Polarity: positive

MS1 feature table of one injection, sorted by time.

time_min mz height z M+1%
17.56 633.601 6.7e1 - -
17.56 551.520 6.7e1 - -
17.56 637.638 6.5e1 - -
17.56 569.572 5.7e1 - -
17.56 506.464 4.9e1 - -
17.56 573.501 4.7e1 - -
17.56 613.525 4.1e1 - -
17.56 523.494 3.9e1 - -
17.56 518.470 3.6e1 - -
17.56 507.455 3.4e1 - -
17.56 545.475 3.4e1 - -
17.56 513.403 2.2e1 - -
17.57 679.674 5.0e1 - -
17.57 511.498 2.9e1 - -
17.58 688.663 7.2e1 - -
17.58 558.497 5.6e1 - -
17.58 556.569 4.4e1 - -
17.58 186.148 3.6e1 - -
17.58 492.458 3.4e1 - -
17.58 742.714 3.1e1 - -
17.60 870.786 4.6e1 - -
17.60 666.824 3.6e1 - -
17.60 326.876 3.3e1 - -
17.60 772.758 2.5e1 - -
17.60 422.340 2.2e1 - -
17.60 355.287 2.0e1 - -
17.60 462.846 1.8e1 - -
17.61 102.127 6.5e1 - -
17.61 666.802 3.9e1 - -
17.61 668.599 3.3e1 - -
17.61 530.843 3.1e1 - -
17.61 710.669 3.0e1 - -
17.61 529.425 2.5e1 - -
17.61 909.774 1.9e1 - -
17.61 471.348 1.9e1 - -
17.61 1217.783 1.4e1 - -
17.61 581.575 6.9e1 - -
17.61 799.158 4.7e1 - -
17.61 696.645 3.4e1 - -
17.61 557.591 1.6e1 - -
17.62 103.956 5.2e1 - -
17.62 484.479 3.0e1 - -
17.62 744.736 2.9e1 - -
17.63 734.784 6.5e1 - -
17.63 938.769 4.3e1 1 47
17.63 399.309 2.6e1 - -
17.63 513.428 1.4e1 - -
17.64 652.672 6.6e1 1 52
17.64 654.632 4.9e1 - -
17.64 643.588 4.1e1 - -
17.65 469.924 5.9e1 - -
17.65 870.774 5.1e1 - -
17.65 1246.765 5.0e1 - -
17.65 537.909 4.7e1 - -
17.65 1346.691 3.1e1 - -
17.65 431.920 3.1e1 - -
17.65 896.781 1.8e1 - -
17.66 690.672 6.8e1 - -
17.66 605.901 6.0e1 - -
17.66 586.531 5.5e1 - -
17.66 520.485 4.7e1 - -
17.66 611.627 4.5e1 - -
17.66 640.566 3.8e1 - -
17.66 701.660 3.7e1 - -
17.66 1013.820 3.5e1 - -
17.66 683.641 2.5e1 - -
17.66 975.811 2.4e1 - -
17.66 1586.702 2.1e1 - -
17.66 711.663 2.1e1 - -
17.66 686.423 1.8e1 - -
17.66 934.764 1.3e1 - -
17.67 741.877 5.3e1 - -
17.67 1314.746 4.7e1 - -
17.67 401.938 4.5e1 - -
17.67 1006.750 4.4e1 - -
17.67 506.470 3.5e1 - -
17.67 406.325 3.4e1 - -
17.67 557.460 2.7e1 - -
17.67 876.815 2.2e1 - -
17.67 661.627 6.4e1 - -
17.67 637.634 6.3e1 - -
17.67 670.626 5.4e1 - -
17.67 656.607 5.4e1 - -
17.67 665.662 5.0e1 - -
17.67 496.477 4.3e1 - -
17.67 877.844 4.2e1 - -
17.67 698.660 3.6e1 - -
17.67 1382.712 3.4e1 - -
17.67 1142.717 3.1e1 - -
17.67 1076.786 2.6e1 - -
17.67 264.926 1.4e1 - -
17.68 674.660 7.3e1 - -
17.68 663.645 7.0e1 - -
17.68 1178.773 6.6e1 - -
17.68 734.783 5.3e1 - -
17.68 802.778 5.0e1 - -
17.68 572.525 4.2e1 - -
17.68 1149.803 2.8e1 - -
17.68 514.870 2.8e1 - -
17.68 504.447 2.8e1 - -
